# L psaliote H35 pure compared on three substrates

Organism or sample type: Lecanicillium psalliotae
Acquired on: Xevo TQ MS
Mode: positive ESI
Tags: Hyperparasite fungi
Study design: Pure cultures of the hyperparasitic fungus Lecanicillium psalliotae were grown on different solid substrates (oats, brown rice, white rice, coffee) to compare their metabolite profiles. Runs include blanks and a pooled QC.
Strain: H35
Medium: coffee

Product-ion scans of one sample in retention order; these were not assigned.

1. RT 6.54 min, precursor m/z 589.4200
262.252:100 280.268:31 295.166:17 297.182:13 348.660:12 415.370:15 434.456:13 571.418:15 572.535:27 573.387:17

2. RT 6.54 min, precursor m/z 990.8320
151.115:75 393.276:62 599.510:60 600.505:38 614.493:45 668.483:48 710.535:100 757.266:48 970.838:36 973.538:36

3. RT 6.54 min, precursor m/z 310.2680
197.061:51 215.069:32 217.199:31 237.132:70 265.155:47 270.278:100 275.264:33 275.276:64 293.147:59 293.158:60

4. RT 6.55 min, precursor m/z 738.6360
456.361:14 456.384:12 474.381:100 475.387:26 482.387:18 500.394:31 501.398:9 558.524:6 599.496:7 736.598:6

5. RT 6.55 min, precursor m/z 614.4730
89.058:23 107.087:12 133.084:30 173.137:12 295.135:13 375.296:12 415.267:24 517.382:13 607.815:15 614.477:100

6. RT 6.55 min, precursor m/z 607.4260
59.020:7 157.105:10 181.100:9 201.086:7 263.146:16 277.163:11 281.197:7 355.087:10 549.398:17 607.430:100

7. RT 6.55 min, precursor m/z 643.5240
89.058:3 362.251:3 481.367:4 493.325:2 499.357:4 499.383:2 500.395:2 605.415:2 626.469:2 643.527:100

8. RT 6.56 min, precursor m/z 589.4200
159.118:4 217.128:2 262.250:27 267.172:4 281.270:4 285.182:5 286.183:3 572.533:6 574.565:3 589.426:100

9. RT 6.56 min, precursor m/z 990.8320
279.233:24 392.276:100 492.200:27 599.520:49 600.508:20 660.485:20 710.517:63 710.548:22 711.529:97 728.554:22

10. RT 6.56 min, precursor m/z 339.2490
265.248:4 298.310:100 299.314:13 301.076:8

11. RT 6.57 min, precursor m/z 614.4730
89.056:21 212.093:13 261.217:11 267.171:12 269.169:10 313.274:13 315.240:15 572.436:16 597.497:11 614.481:100

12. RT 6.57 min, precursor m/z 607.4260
223.110:5 241.158:7 277.158:16 279.174:7 309.184:10 311.200:5 557.394:13 558.404:5 589.424:11 607.431:100

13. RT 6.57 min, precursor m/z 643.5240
334.109:1 339.284:3 364.115:1 605.385:2 605.411:2 606.427:2 612.449:3 625.430:3 628.458:2 643.525:100

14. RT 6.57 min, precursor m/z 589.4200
131.049:9 161.131:9 262.251:100 263.256:9 280.259:15 285.185:14 286.186:10 557.389:16 572.407:8 572.537:18

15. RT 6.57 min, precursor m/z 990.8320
163.140:32 392.276:100 617.508:41 664.378:43 710.534:54 717.322:35 736.303:37 959.621:56 988.755:40 989.204:42

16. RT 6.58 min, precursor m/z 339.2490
298.309:100 299.314:16 301.075:9

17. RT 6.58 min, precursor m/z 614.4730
89.059:10 93.075:8 133.085:8 197.134:9 203.174:9 324.168:8 415.258:13 579.381:8 599.444:8 614.473:100

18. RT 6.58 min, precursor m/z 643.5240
149.063:3 287.084:4 340.298:3 385.318:4 601.485:2 605.392:2 605.415:5 606.427:4 612.446:2 643.528:100

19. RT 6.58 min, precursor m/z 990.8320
273.051:81 392.280:88 407.216:87 599.503:92 612.477:86 615.510:66 658.353:69 710.540:100 950.502:82 956.444:93

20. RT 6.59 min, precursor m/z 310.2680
161.059:58 169.098:51 173.059:39 173.097:59 195.125:42 265.156:76 268.011:40 269.151:61 283.170:63 293.148:100

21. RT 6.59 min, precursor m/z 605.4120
241.160:28 249.130:38 277.158:80 309.187:74 311.201:43 555.381:100 556.383:41 573.392:47 587.409:68 589.419:26

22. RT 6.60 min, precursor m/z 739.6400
236.150:15 456.371:20 474.378:100 475.383:26 482.384:15 483.387:5 500.394:35 501.392:8

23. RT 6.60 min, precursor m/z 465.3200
89.061:8 188.076:14 240.156:8 245.223:6 402.318:6 420.326:16 422.269:10 425.224:8 448.323:100 449.323:12

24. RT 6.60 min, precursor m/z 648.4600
309.260:3 377.328:4 392.218:4 596.554:3 607.400:20 608.394:8 609.384:4 609.408:3 630.449:8 648.465:100

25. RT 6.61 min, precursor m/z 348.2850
126.096:38 217.196:37 268.067:100 290.115:62 291.067:52 302.220:45 304.167:61 310.310:58 311.159:56 326.670:33

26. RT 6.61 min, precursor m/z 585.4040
197.133:26 239.182:33 267.177:24 268.174:21 271.175:23 293.152:84 311.161:41 313.176:19 568.412:53 568.533:100

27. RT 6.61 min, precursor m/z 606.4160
209.096:56 217.110:62 277.156:57 281.192:53 295.167:78 309.178:53 311.196:44 575.417:54 587.403:51 606.412:100

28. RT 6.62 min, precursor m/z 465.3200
135.093:25 177.050:30 187.041:24 198.045:100 239.143:26 267.082:28 411.246:27 425.336:23 426.298:32 448.333:85

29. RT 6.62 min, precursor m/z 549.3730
276.272:75 278.162:93 293.147:67 296.262:59 450.402:57 475.314:55 509.370:59 510.308:90 533.408:54 549.366:100

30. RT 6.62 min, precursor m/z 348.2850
147.079:11 268.067:9 306.211:9 310.308:100 311.163:5 330.289:4 333.275:5

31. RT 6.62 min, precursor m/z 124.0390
80.938:100 82.069:90 97.086:90

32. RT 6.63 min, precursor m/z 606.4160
161.056:16 209.136:15 251.177:22 279.166:19 310.183:18 311.204:17 574.389:18 591.404:18 604.544:25 606.419:100

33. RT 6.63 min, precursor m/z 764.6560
482.385:29 483.388:14 500.396:100 501.391:25 502.423:4

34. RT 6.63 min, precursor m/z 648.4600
171.120:31 233.079:55 535.330:53 536.338:40 591.376:39 591.403:36 592.404:46 608.476:100 609.461:46 631.416:56

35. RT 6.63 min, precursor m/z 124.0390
107.058:61 124.042:100

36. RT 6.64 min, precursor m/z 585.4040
225.179:45 249.168:34 274.071:39 282.286:67 307.142:30 311.166:35 402.346:40 556.383:41 568.531:52 569.531:100

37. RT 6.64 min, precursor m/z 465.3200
109.100:52 151.076:100 171.079:52 177.102:54 184.074:61 240.157:47 283.179:71 295.211:73 296.286:73 427.349:46

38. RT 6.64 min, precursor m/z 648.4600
286.188:18 294.158:18 300.169:20 535.331:35 591.402:28 601.422:37 607.392:21 608.472:100 609.403:28 609.461:33

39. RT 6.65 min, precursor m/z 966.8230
613.521:19 619.515:25 643.398:18 709.546:18 789.612:100 790.608:19 791.612:24 907.118:18 948.696:20 964.734:17

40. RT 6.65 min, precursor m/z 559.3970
143.084:48 145.066:54 147.114:48 180.096:69 228.141:100 276.269:54 279.179:91 281.189:52 402.223:66 541.404:52

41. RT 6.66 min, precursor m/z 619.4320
139.109:2 185.133:2 218.082:1 289.195:2 339.281:1 550.494:1 566.149:1 584.410:1 617.509:2 619.437:100

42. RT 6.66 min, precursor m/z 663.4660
171.119:4 202.081:3 259.206:3 282.141:2 290.084:4 511.310:2 571.478:2 638.440:3 657.905:4 663.463:100

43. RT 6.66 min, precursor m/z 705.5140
252.072:6 266.160:5 271.175:5 281.048:9 316.267:5 319.243:5 320.147:8 328.159:6 412.133:6 705.511:100

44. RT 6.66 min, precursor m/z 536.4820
197.143:8 252.271:27 264.268:100 265.271:20 282.274:7 497.334:21 506.495:13 518.482:16 518.503:13 519.505:11

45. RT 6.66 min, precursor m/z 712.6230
298.140:10 332.236:9 447.171:14 456.368:13 474.378:100 474.400:20 475.380:24 557.455:11 671.445:17 696.491:10

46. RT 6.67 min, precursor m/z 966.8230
97.101:80 225.121:63 386.179:100 391.251:52 399.166:46 511.301:55 593.514:38 686.512:93 687.549:46 861.637:56

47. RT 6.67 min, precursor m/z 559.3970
145.065:100 146.068:46 171.078:36 277.156:54 278.160:43 279.168:28 279.180:30 280.181:28 402.292:30 559.402:94

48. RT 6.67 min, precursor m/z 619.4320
137.060:2 243.177:2 265.158:2 309.218:3 313.160:2 339.288:2 603.506:3 610.940:3 617.507:3 619.441:100

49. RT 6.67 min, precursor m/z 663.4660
92.058:2 330.097:3 500.277:2 551.354:3 603.390:2 628.507:4 646.583:3 647.590:3 653.422:4 663.458:100

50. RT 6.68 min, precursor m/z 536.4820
252.269:20 264.264:100 264.281:29 265.275:22 497.327:22 498.320:16 506.478:12 508.368:16 518.482:15 520.498:13

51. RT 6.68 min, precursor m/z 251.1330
157.102:16 171.115:14 181.102:18 183.117:20 195.116:40 209.133:100 210.134:15 223.147:21 224.155:28 237.164:49

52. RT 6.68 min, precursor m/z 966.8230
96.044:92 351.254:41 353.261:45 392.279:100 393.271:60 591.489:74 687.534:41 710.523:33 789.590:33 931.544:38

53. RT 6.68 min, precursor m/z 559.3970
145.065:100 146.071:31 171.081:16 183.081:18 277.161:64 278.160:71 279.175:62 280.177:60 424.298:16 559.404:71

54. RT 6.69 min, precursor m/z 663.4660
83.091:100 157.110:49 165.055:53 327.227:66 404.368:46 508.246:65 553.366:42 577.285:45 625.433:57 661.414:42

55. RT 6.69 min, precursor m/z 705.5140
137.062:12 172.077:32 185.142:14 225.128:26 314.146:28 405.248:38 425.218:18 475.359:19 557.443:19 705.510:100

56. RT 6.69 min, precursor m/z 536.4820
133.084:12 145.067:9 252.263:8 253.274:19 264.270:100 304.103:16 323.247:6 336.317:6 518.492:20 521.519:6

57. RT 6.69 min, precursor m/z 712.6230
227.133:44 298.146:51 311.167:56 332.216:44 474.376:100 545.664:69 658.450:62 680.445:70 682.433:53 695.632:48

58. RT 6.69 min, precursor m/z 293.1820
129.072:48 145.060:69 171.069:41 185.133:100 209.133:44 223.150:48 225.162:61 251.169:62 251.183:93 277.149:63

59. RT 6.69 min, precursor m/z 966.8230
105.068:63 223.054:53 279.171:80 390.252:44 392.281:100 576.499:55 615.506:64 655.363:48 684.501:68 710.537:83

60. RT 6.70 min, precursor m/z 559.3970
145.064:100 146.068:45 185.098:18 277.152:20 277.167:35 278.165:57 279.172:78 280.179:59 423.288:21 559.404:50
